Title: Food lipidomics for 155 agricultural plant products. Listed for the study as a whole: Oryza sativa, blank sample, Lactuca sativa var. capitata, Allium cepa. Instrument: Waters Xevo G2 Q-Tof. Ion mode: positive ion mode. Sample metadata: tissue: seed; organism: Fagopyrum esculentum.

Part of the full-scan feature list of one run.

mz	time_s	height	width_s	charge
103.957	828	1.1e3	3	-
171.101	828	9.6e2	3	-
245.139	828	7.3e2	9	-
179.102	828	6.2e2	2	-
115.073	828	6.0e2	2	-
253.143	828	1.0e3	5	-
185.120	828	8.4e2	4	-
213.113	829	1.2e3	7	-
251.129	829	6.3e2	3	-
209.119	829	1.2e3	21	-
253.178	829	6.4e2	5	-
288.183	829	1.3e3	3	-
260.149	829	1.1e3	2	-
195.124	829	7.8e2	2	-
193.146	829	6.7e2	2	-
153.094	829	6.7e2	2	-
279.158	829	5.9e2	5	-
251.184	830	9.0e2	1	-
241.145	830	8.5e2	2	-
195.102	830	6.9e2	7	-
228.132	830	5.9e2	3	-
262.164	830	1.0e3	7	-
199.170	830	6.0e2	4	-
185.118	830	9.9e2	3	-
262.168	830	7.7e2	3	-
271.154	830	8.1e2	4	-
127.077	830	7.0e2	5	-
391.282	830	6.2e2	2	-
195.120	831	6.5e2	3	-
215.168	831	6.0e2	3	-
190.957	831	1.4e3	4	-
251.160	831	1.2e3	1	-
197.118	831	8.9e2	3	-
263.163	831	8.2e2	1	-
155.070	831	7.2e2	3	-
151.098	831	6.4e2	6	-
157.089	831	1.1e3	2	-
195.139	831	9.2e2	2	-
169.123	831	7.2e2	7	-
241.143	831	7.2e2	3	-
239.133	831	9.4e2	3	-
318.192	831	6.5e2	3	-
213.114	832	1.2e3	2	-
171.104	832	9.2e2	4	-
129.104	832	6.1e2	4	-
260.150	832	1.1e3	2	-
346.223	832	9.4e2	2	-
267.144	832	6.7e2	3	-
391.290	833	9.8e2	2	-
153.092	833	8.2e2	4	-
239.170	833	6.2e2	4	-
199.096	833	5.9e2	3	-
228.198	833	1.2e3	7	-
179.109	833	6.4e2	10	-
149.933	833	1.9e3	50	-
195.104	833	1.3e3	2	-
171.108	833	8.3e2	1	-
229.145	834	1.3e3	3	-
239.129	834	1.1e3	12	-
139.076	834	6.9e2	5	-
134.116	834	6.2e2	2	-
215.163	834	6.0e2	1	-
213.111	834	1.2e3	1	-
255.120	834	6.6e2	3	-
157.087	834	1.7e3	5	-
171.098	834	9.4e2	1	-
195.136	834	9.0e2	2	-
260.154	834	1.1e3	2	-
346.221	834	9.2e2	1	-
205.070	834	8.3e2	3	-
257.143	835	9.3e2	4	-
211.098	835	8.7e2	4	-
271.191	835	6.4e2	3	-
288.178	835	7.9e2	3	-
267.127	835	7.3e2	3	-
227.205	835	5.9e2	2	-
218.140	835	5.8e2	3	-
193.125	835	1.1e3	2	-
276.142	835	7.1e2	2	-
165.097	835	6.2e2	3	-
213.150	835	8.0e2	11	-
274.165	836	1.0e3	2	-
246.170	836	1.0e3	6	-
187.102	836	9.6e2	1	-
209.122	836	9.2e2	1	-
197.120	836	1.4e3	3	-
111.082	836	8.1e2	4	-
229.145	836	1.4e3	6	-
225.118	836	8.0e2	2	-
190.959	836	1.4e3	9	-
267.149	836	1.1e3	5	-
181.121	836	5.9e2	1	-
171.101	837	8.8e2	2	-
228.202	837	6.9e2	2	-
246.177	837	6.3e2	3	-
201.113	837	1.2e3	5	1
267.169	837	9.1e2	2	-
195.101	837	9.0e2	7	-
239.132	837	8.5e2	2	-
272.147	837	5.9e2	3	-
171.149	838	1.3e3	9	-
153.091	838	7.9e2	4	-
129.104	838	6.8e2	3	-
165.092	838	6.1e2	5	-
139.079	838	5.9e2	4	-
213.115	838	1.0e3	5	-
255.158	838	8.4e2	2	-
253.182	838	7.6e2	2	-
271.155	838	7.3e2	9	-
139.055	838	7.1e2	4	-
304.181	838	6.7e2	3	-
195.138	839	1.2e3	2	-
245.143	839	6.8e2	2	-
271.158	839	7.0e2	7	-
290.161	839	6.0e2	2	-
228.198	840	1.4e3	3	-
190.957	840	1.2e3	1	-
269.137	840	1.2e3	2	-
251.137	840	6.8e2	2	-
114.092	840	5.9e2	1	-
253.144	840	9.4e2	6	-
139.075	840	6.9e2	3	-
213.115	841	1.1e3	3	-
279.162	841	7.2e2	5	-
155.066	841	6.2e2	2	-
199.098	841	6.0e2	2	-
190.960	841	1.2e3	7	-
262.166	841	1.1e3	4	-
171.150	841	1.0e3	3	-
197.123	841	8.9e2	3	-
213.149	841	8.0e2	3	-
115.074	841	1.1e3	2	-
289.166	841	6.4e2	2	-
255.159	842	1.1e3	2	-
302.199	842	7.5e2	3	-
237.155	842	6.2e2	2	-
151.095	842	6.1e2	3	-
185.083	842	8.9e2	7	-
244.160	842	8.6e2	2	-
225.150	842	6.9e2	5	-
243.123	842	6.6e2	8	-
201.112	842	8.5e2	1	-
210.119	842	6.4e2	2	-
281.141	842	6.1e2	1	-
119.091	843	9.6e2	16	-
274.166	843	7.6e2	4	-
215.130	843	8.6e2	5	-
251.183	843	8.5e2	5	-
129.104	843	8.2e2	7	-
139.052	843	1.1e3	18	-
288.189	843	7.7e2	2	-
257.143	843	7.0e2	3	-
179.108	843	6.4e2	4	-
157.089	844	1.3e3	5	-
260.154	844	9.6e2	3	-
197.119	844	9.3e2	3	-
127.078	844	6.9e2	2	-
213.113	844	1.4e3	4	-
225.114	844	1.1e3	3	-
213.152	844	7.0e2	4	-
155.073	844	6.2e2	8	-
260.149	844	1.0e3	2	-
251.190	844	1.0e3	2	-
137.098	844	8.8e2	4	-
239.163	844	6.6e2	4	-
139.076	844	8.4e2	4	-
253.149	844	7.4e2	2	-
165.091	844	6.4e2	8	-
153.093	845	1.1e3	4	-
246.174	845	1.1e3	5	-
255.163	845	1.1e3	3	-
201.115	845	1.0e3	4	-
227.164	845	9.6e2	3	-
169.126	845	6.7e2	4	-
225.117	845	1.1e3	4	1
245.142	845	6.8e2	2	-
253.189	845	6.7e2	2	-
267.126	845	7.0e2	2	-
262.166	845	9.6e2	3	-
211.098	845	8.0e2	8	-
199.132	845	7.9e2	2	-
195.139	845	6.3e2	2	-
278.165	846	8.4e2	2	-
197.154	846	8.3e2	3	-
225.154	846	6.0e2	2	-
141.093	846	9.0e2	10	-
255.121	846	7.0e2	3	-
272.182	846	6.5e2	2	-
170.133	847	1.4e3	1	-
255.159	847	1.0e3	2	-
223.133	847	9.7e2	5	-
193.141	847	9.1e2	2	-
193.125	847	1.0e3	8	-
255.126	847	7.5e2	5	-
251.184	847	6.9e2	2	-
267.157	847	6.8e2	2	-
318.191	847	6.2e2	4	-
391.285	847	1.0e3	3	-
171.153	847	8.9e2	2	-
111.088	847	8.8e2	3	-
225.147	847	7.2e2	5	-
113.063	847	6.3e2	1	-
130.161	848	8.2e2	2	-
257.145	848	6.1e2	2	-
190.958	848	1.2e3	1	-
290.202	848	9.2e2	1	-
283.156	848	8.7e2	3	-
253.183	848	7.4e2	3	-
237.149	848	6.6e2	2	-
195.104	848	7.9e2	3	-
215.126	848	6.1e2	2	-
228.199	849	1.3e3	5	-
255.163	849	1.3e3	2	-
201.110	849	1.1e3	3	-
267.126	849	7.3e2	3	-
127.076	849	6.5e2	3	-
103.958	849	9.2e2	2	-
213.153	849	7.5e2	2	-
141.095	849	7.3e2	3	-
209.119	849	1.0e3	8	-
244.153	849	9.3e2	3	-
274.165	849	8.5e2	5	-
139.051	849	1.2e3	2	-
255.155	849	1.0e3	2	-
239.134	849	9.6e2	3	-
173.074	850	6.3e2	2	-
255.192	850	6.7e2	3	-
309.167	850	6.4e2	2	-
257.139	850	6.4e2	3	-
229.144	850	1.5e3	22	-
246.171	850	9.1e2	2	-
255.122	850	8.3e2	3	-
251.191	850	8.0e2	4	-
237.118	851	7.0e2	2	-
199.097	851	6.8e2	4	-
181.087	851	6.0e2	5	-
121.037	851	5.9e2	1	-
213.114	851	1.3e3	5	-
269.138	851	1.1e3	9	-
197.155	851	7.3e2	4	-
269.175	851	5.9e2	2	-
188.960	851	1.7e3	7	-
185.118	851	1.3e3	8	-
255.168	851	9.2e2	2	-
253.150	851	8.3e2	3	-
195.126	851	8.1e2	3	-
183.138	851	6.7e2	2	-
285.174	852	8.5e2	1	-
159.114	852	7.0e2	2	-
227.200	852	6.5e2	6	-
225.113	852	1.0e3	14	1
181.124	852	6.7e2	3	-
276.144	852	5.9e2	3	-
288.185	852	1.1e3	7	-
241.144	852	9.2e2	6	-
129.105	852	6.6e2	5	-
213.146	852	6.1e2	3	-
171.105	852	1.0e3	7	-
139.050	852	1.0e3	11	-
229.106	852	6.2e2	6	-
255.161	853	1.2e3	6	-
119.095	853	6.3e2	4	-
167.108	853	1.1e3	5	-
245.141	853	7.0e2	4	-
271.157	853	6.7e2	3	-
167.072	854	7.3e2	2	-
251.126	854	6.9e2	4	-
211.099	854	6.8e2	2	-
165.089	854	6.6e2	2	-
155.106	855	1.1e3	2	-
149.024	855	8.4e2	3	-
114.094	855	7.1e2	1	-
185.078	855	6.2e2	2	-
302.192	855	5.9e2	3	-
228.195	855	1.3e3	2	-
262.168	855	1.1e3	5	-
101.061	855	8.5e2	3	-
129.102	855	6.7e2	10	-
227.201	855	6.2e2	4	-
243.126	855	5.9e2	4	-
197.119	855	1.1e3	13	-
181.083	855	8.2e2	1	-
255.124	855	6.4e2	1	-
157.086	855	1.1e3	6	-
318.188	855	9.9e2	2	-
246.174	855	7.5e2	1	-
260.145	855	6.8e2	2	-
171.101	856	8.0e2	2	-
187.097	856	7.7e2	8	-
239.132	856	7.7e2	3	-
277.179	856	7.7e2	2	-
201.113	856	8.3e2	6	-
304.172	856	8.2e2	2	-
193.123	856	7.3e2	10	-
267.125	856	7.0e2	3	-
255.199	856	6.1e2	3	-
279.157	856	1.0e3	6	-
288.178	856	7.7e2	1	-
223.134	856	7.0e2	5	-
228.198	856	1.2e3	5	-
190.957	856	9.8e2	3	-
267.156	856	8.0e2	2	-
218.139	856	6.1e2	2	-
262.158	857	7.9e2	2	-
155.070	857	6.5e2	4	-
251.169	857	8.6e2	2	-
151.107	857	7.1e2	2	-
213.154	858	6.3e2	2	-
167.108	858	9.8e2	2	-
195.138	858	9.5e2	4	-
274.166	858	8.2e2	1	-
149.027	858	8.2e2	3	-
215.131	858	7.6e2	1	-
318.193	858	6.0e2	6	-
171.148	858	1.3e3	5	-
213.113	858	1.2e3	4	-
251.185	858	9.6e2	2	-
267.162	858	7.2e2	2	-
179.107	859	7.9e2	9	-
246.170	859	1.0e3	4	-
157.090	859	1.0e3	3	-
255.190	859	9.9e2	2	-
185.119	859	9.1e2	3	-
197.116	859	9.0e2	3	-
201.109	859	7.8e2	3	-
260.153	859	1.1e3	2	-
269.174	859	9.0e2	4	-
244.152	859	8.0e2	3	-
241.144	859	7.8e2	8	-
158.086	859	6.7e2	2	-
235.166	860	9.7e2	1	-
167.109	860	8.5e2	3	-
318.188	860	7.2e2	7	-
253.181	860	7.1e2	5	-
274.161	860	8.7e2	1	-
290.164	860	6.3e2	2	-
225.150	860	6.2e2	8	-
267.150	860	9.4e2	3	-
119.089	860	1.8e3	2	-
244.155	860	9.0e2	5	-
391.284	860	7.5e2	4	-
279.148	860	6.5e2	2	-
274.166	861	9.0e2	5	1
183.139	861	6.9e2	2	-
139.053	861	7.8e2	4	-
199.101	861	7.0e2	2	-
169.123	861	6.9e2	2	-
243.124	861	6.0e2	9	-
130.160	861	6.0e2	5	-
288.181	861	7.7e2	3	-
153.089	861	7.5e2	4	-
201.111	862	1.2e3	4	-
199.098	862	7.8e2	3	-
262.167	862	9.4e2	2	-
237.149	862	8.1e2	1	-
153.092	862	7.3e2	2	-
244.159	862	7.3e2	3	-
228.194	862	1.1e3	1	-
159.113	862	8.0e2	2	-
151.097	862	6.7e2	3	-
288.183	863	1.0e3	4	-
223.131	863	8.1e2	6	-
245.136	863	8.0e2	1	-
167.073	863	6.0e2	1	-
199.096	863	6.4e2	6	-
267.123	863	6.2e2	3	-
225.112	863	7.9e2	2	-
255.195	863	6.6e2	2	-
195.104	863	6.5e2	3	-
239.127	864	9.4e2	9	-
251.127	864	6.2e2	4	-
139.047	864	6.0e2	1	-
197.003	864	6.4e2	1	-
283.154	864	6.0e2	2	-
271.153	864	6.8e2	4	-
316.174	864	6.7e2	1	-
246.174	864	8.9e2	3	-
271.192	864	6.2e2	8	-
241.144	865	6.9e2	1	-
229.106	865	6.9e2	3	-
288.178	865	1.1e3	5	-
135.105	865	7.9e2	1	-
167.108	866	1.0e3	4	-
243.120	866	7.9e2	2	-
267.161	866	6.7e2	4	-
245.137	866	6.1e2	4	-
195.135	866	8.7e2	2	-
185.081	866	5.9e2	5	-
171.150	866	1.3e3	3	-
255.123	866	6.3e2	2	-
167.070	866	5.9e2	4	-
258.117	866	7.5e2	2	-
123.119	866	7.0e2	2	-
195.139	867	9.4e2	6	-
213.150	867	9.2e2	1	-
244.154	867	8.3e2	1	-
190.951	867	7.9e2	4	-
253.179	867	6.3e2	3	-
170.091	867	1.1e3	2	-
229.142	867	1.0e3	3	-
257.138	867	6.7e2	3	-
170.130	867	1.3e3	3	-
171.102	868	1.3e3	6	-
269.136	868	8.2e2	4	-
253.185	868	7.3e2	2	-
153.089	869	7.0e2	2	-
255.199	869	7.1e2	2	-
211.099	869	7.0e2	4	-
